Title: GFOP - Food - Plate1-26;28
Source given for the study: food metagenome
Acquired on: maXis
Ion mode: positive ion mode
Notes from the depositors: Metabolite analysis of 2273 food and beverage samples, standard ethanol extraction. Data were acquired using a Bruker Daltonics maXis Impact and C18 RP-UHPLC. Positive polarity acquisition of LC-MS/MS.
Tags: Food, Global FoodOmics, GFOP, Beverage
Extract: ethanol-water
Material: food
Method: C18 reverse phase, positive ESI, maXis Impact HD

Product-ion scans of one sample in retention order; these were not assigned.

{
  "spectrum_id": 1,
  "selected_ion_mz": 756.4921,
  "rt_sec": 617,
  "ms2": [[756.493,100],[184.072,24],[733.500,5],[733.998,3],[659.604,3],[649.423,3],[417.252,2],[591.374,2],[87.043,2],[185.074,2]]
}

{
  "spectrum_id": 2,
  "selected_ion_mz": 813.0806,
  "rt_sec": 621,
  "ms2": [[184.074,100],[673.607,58],[674.615,32],[679.457,23],[795.556,20],[505.352,17],[337.110,14]]
}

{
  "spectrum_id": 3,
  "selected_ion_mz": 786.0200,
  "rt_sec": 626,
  "ms2": [[786.017,100],[184.073,40],[762.523,4],[87.044,3],[475.279,3],[762.999,3],[417.247,2],[765.504,2],[591.380,2]]
}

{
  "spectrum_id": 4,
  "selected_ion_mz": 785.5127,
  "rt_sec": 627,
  "ms2": [[785.516,100],[184.073,28],[763.014,4],[762.506,3],[533.330,2],[417.242,2],[649.425,2],[99.081,1],[185.079,1]]
}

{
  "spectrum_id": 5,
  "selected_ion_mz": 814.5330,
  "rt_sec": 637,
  "ms2": [[814.534,100],[791.540,3],[533.327,2],[475.301,2],[184.072,2],[417.245,2],[649.421,2],[707.461,2],[591.388,2],[200.122,1]]
}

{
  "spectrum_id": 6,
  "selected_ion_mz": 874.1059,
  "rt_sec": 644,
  "ms2": [[874.105,100],[872.594,10],[617.509,5],[577.521,4],[591.502,3],[578.517,3],[505.338,3],[175.122,2],[186.124,2],[621.419,2]]
}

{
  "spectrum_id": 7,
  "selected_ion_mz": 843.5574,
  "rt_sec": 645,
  "ms2": [[843.554,100],[184.074,14],[591.371,4],[200.123,3],[157.125,3],[417.242,3],[533.329,2],[534.339,2],[841.080,2],[707.457,2]]
}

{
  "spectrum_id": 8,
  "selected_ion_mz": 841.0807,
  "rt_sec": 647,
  "ms2": [[184.073,100],[765.486,26],[533.334,19],[649.413,18],[707.453,18],[591.372,16],[359.205,16],[229.137,15],[417.245,15],[341.191,12]]
}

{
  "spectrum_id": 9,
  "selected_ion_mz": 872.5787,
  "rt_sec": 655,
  "ms2": [[872.576,100],[577.529,4],[617.517,4],[475.281,3],[850.571,3],[649.423,3],[707.464,3],[591.358,3],[533.325,2],[591.498,2]]
}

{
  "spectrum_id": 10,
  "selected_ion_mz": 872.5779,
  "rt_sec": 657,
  "ms2": [[872.578,100],[417.248,4],[591.372,4],[707.455,4],[87.045,3],[533.344,3],[870.105,3],[577.520,3],[823.540,3],[617.517,2]]
}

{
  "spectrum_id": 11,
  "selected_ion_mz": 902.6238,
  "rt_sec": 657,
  "ms2": [[902.625,100],[737.492,4],[563.378,3],[679.468,3],[617.513,3],[157.118,3],[603.532,3],[244.164,2],[175.136,2],[621.428,2]]
}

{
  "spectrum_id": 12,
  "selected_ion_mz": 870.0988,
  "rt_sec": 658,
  "ms2": [[649.420,100],[591.369,80],[337.171,73],[417.247,67],[87.044,66],[849.580,63],[157.123,61],[200.114,55],[765.490,52],[617.530,47]]
}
